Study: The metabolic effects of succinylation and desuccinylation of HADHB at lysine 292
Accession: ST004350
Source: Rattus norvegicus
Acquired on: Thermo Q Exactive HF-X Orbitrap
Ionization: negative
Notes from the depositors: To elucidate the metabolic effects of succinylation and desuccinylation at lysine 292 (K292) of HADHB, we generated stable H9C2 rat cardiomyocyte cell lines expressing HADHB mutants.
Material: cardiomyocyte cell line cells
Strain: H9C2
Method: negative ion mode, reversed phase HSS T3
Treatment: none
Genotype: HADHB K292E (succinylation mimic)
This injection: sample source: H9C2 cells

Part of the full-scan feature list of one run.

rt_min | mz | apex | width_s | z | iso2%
2.32 | 229.1547 | 2.1e6 | 7 | - | -
2.32 | 143.0341 | 1.7e6 | 285 | - | -
2.32 | 96.9769 | 1.0e6 | 7 | - | -
2.32 | 144.0292 | 5.5e5 | 40 | - | -
2.32 | 189.0762 | 5.1e5 | 27 | - | -
2.32 | 144.9910 | 4.0e5 | 3 | - | -
2.33 | 174.0222 | 1.5e6 | 10 | - | -
2.33 | 187.0607 | 8.2e5 | 29 | - | -
2.33 | 110.8980 | 5.0e5 | 47 | - | -
2.34 | 408.0901 | 3.1e6 | 7 | 1 | -
2.34 | 424.1029 | 9.9e5 | 9 | - | -
2.34 | 362.0394 | 8.8e5 | 6 | - | -
2.34 | 366.9504 | 5.4e5 | 6 | - | -
2.34 | 91.0286 | 5.3e5 | 10 | - | -
2.36 | 296.0082 | 5.3e6 | 5 | - | -
2.36 | 181.0056 | 4.9e6 | 5 | 1 | 41
2.36 | 419.0525 | 3.5e6 | 4 | 1 | 73
2.36 | 319.9889 | 2.2e6 | 5 | - | -
2.36 | 429.1333 | 1.8e6 | 7 | - | -
2.36 | 397.0712 | 1.6e6 | 4 | - | -
2.36 | 407.1538 | 1.5e6 | 7 | - | -
2.36 | 282.9670 | 1.1e6 | 25 | - | -
2.36 | 259.9856 | 1.0e6 | 5 | - | -
2.36 | 399.0700 | 1.0e6 | 4 | - | -
2.36 | 175.0608 | 6.6e5 | 28 | - | -
2.36 | 310.0453 | 6.4e5 | 7 | - | -
2.36 | 283.9543 | 5.9e5 | 14 | - | -
2.36 | 431.1318 | 5.0e5 | 6 | - | -
2.37 | 317.9923 | 5.4e6 | 5 | - | -
2.37 | 145.0495 | 4.6e6 | 19 | - | -
2.37 | 234.0081 | 4.1e6 | 5 | 1 | 86
2.37 | 162.0546 | 3.0e6 | 5 | - | -
2.37 | 174.0585 | 2.5e6 | 6 | - | -
2.37 | 298.0055 | 2.0e6 | 4 | - | -
2.37 | 535.0805 | 1.1e6 | 4 | - | -
2.37 | 184.0610 | 5.7e5 | 7 | - | -
2.37 | 443.0193 | 5.4e5 | 28 | - | -
2.37 | 350.0762 | 5.2e5 | 4 | - | -
2.37 | 155.0339 | 5.1e5 | 42 | - | -
2.37 | 162.0481 | 4.6e5 | 7 | - | -
2.38 | 392.1200 | 1.6e6 | 31 | - | -
2.38 | 503.6901 | 6.9e5 | 5 | 2 | -
2.38 | 214.8835 | 6.0e5 | 34 | - | -
2.38 | 163.0390 | 5.7e5 | 15 | - | -
2.38 | 199.0596 | 5.2e5 | 16 | - | -
2.39 | 129.0372 | 6.7e5 | 29 | - | -
2.39 | 316.4208 | 6.7e5 | 23 | - | -
2.39 | 296.9509 | 4.4e5 | 6 | - | -
2.39 | 129.0302 | 4.2e5 | 8 | - | -
2.39 | 163.0755 | 4.0e5 | 16 | - | -
2.41 | 259.1302 | 2.1e6 | 8 | - | -
2.41 | 240.9767 | 1.4e6 | 42 | - | -
2.41 | 535.5854 | 4.7e5 | 24 | - | -
2.42 | 183.0770 | 5.7e5 | 9 | - | -
2.42 | 101.0192 | 4.8e5 | 5 | - | -
2.42 | 221.0243 | 4.7e5 | 14 | - | -
2.42 | 134.0354 | 4.4e5 | 8 | - | -
2.43 | 217.0637 | 1.6e6 | 5 | - | -
2.43 | 85.0649 | 6.3e5 | 20 | - | -
2.43 | 189.0107 | 5.4e5 | 17 | - | -
2.43 | 170.9011 | 5.1e5 | 27 | - | -
2.43 | 179.0135 | 4.8e5 | 16 | - | -
2.43 | 239.0081 | 4.0e5 | 5 | - | -
2.43 | 252.9051 | 3.9e5 | 6 | - | -
2.43 | 128.0167 | 3.8e5 | 11 | - | -
2.44 | 129.0649 | 1.9e6 | 5 | - | -
2.44 | 272.4408 | 5.6e5 | 28 | - | -
2.44 | 448.0037 | 5.5e5 | 30 | - | -
2.44 | 383.5507 | 5.0e5 | 6 | - | -
2.44 | 163.0917 | 4.9e5 | 17 | - | -
2.44 | 129.0725 | 4.3e5 | 5 | - | -
2.44 | 97.9728 | 3.8e5 | 10 | - | -
2.46 | 129.0430 | 1.4e6 | 9 | - | -
2.46 | 899.3731 | 1.2e6 | 5 | 1 | -
2.46 | 460.1739 | 5.7e5 | 5 | - | -
2.46 | 176.0376 | 5.7e5 | 9 | - | -
2.46 | 140.0345 | 5.0e5 | 77 | - | -
2.47 | 219.5624 | 3.4e6 | 6 | 2 | -
2.47 | 297.9447 | 7.1e5 | 43 | - | -
2.47 | 129.0397 | 7.1e5 | 17 | - | -
2.47 | 618.9217 | 5.7e5 | 48 | - | -
2.47 | 463.9987 | 3.8e5 | 7 | - | -
2.48 | 106.0398 | 3.5e6 | 4 | - | -
2.48 | 109.0395 | 3.4e6 | 4 | - | -
2.48 | 440.1304 | 2.7e6 | 7 | 1 | -
2.48 | 158.0810 | 1.4e6 | 16 | - | -
2.48 | 95.0240 | 1.4e6 | 10 | - | -
2.48 | 86.0236 | 1.2e6 | 4 | - | -
2.48 | 92.0242 | 1.2e6 | 3 | - | -
2.48 | 576.9063 | 9.8e5 | 18 | - | -
2.48 | 107.0241 | 9.0e5 | 14 | - | -
2.48 | 91.0292 | 7.5e5 | 4 | - | -
2.48 | 82.0287 | 7.0e5 | 3 | - | -
2.48 | 136.0507 | 6.1e5 | 8 | - | -
2.48 | 462.1140 | 5.6e5 | 6 | - | -
2.48 | 169.0607 | 5.3e5 | 18 | - | -
2.48 | 156.0658 | 5.2e5 | 33 | - | -
2.49 | 123.0078 | 6.8e5 | 104 | - | -
2.49 | 108.0194 | 5.0e5 | 12 | - | -
2.49 | 187.1665 | 4.0e5 | 4 | - | -
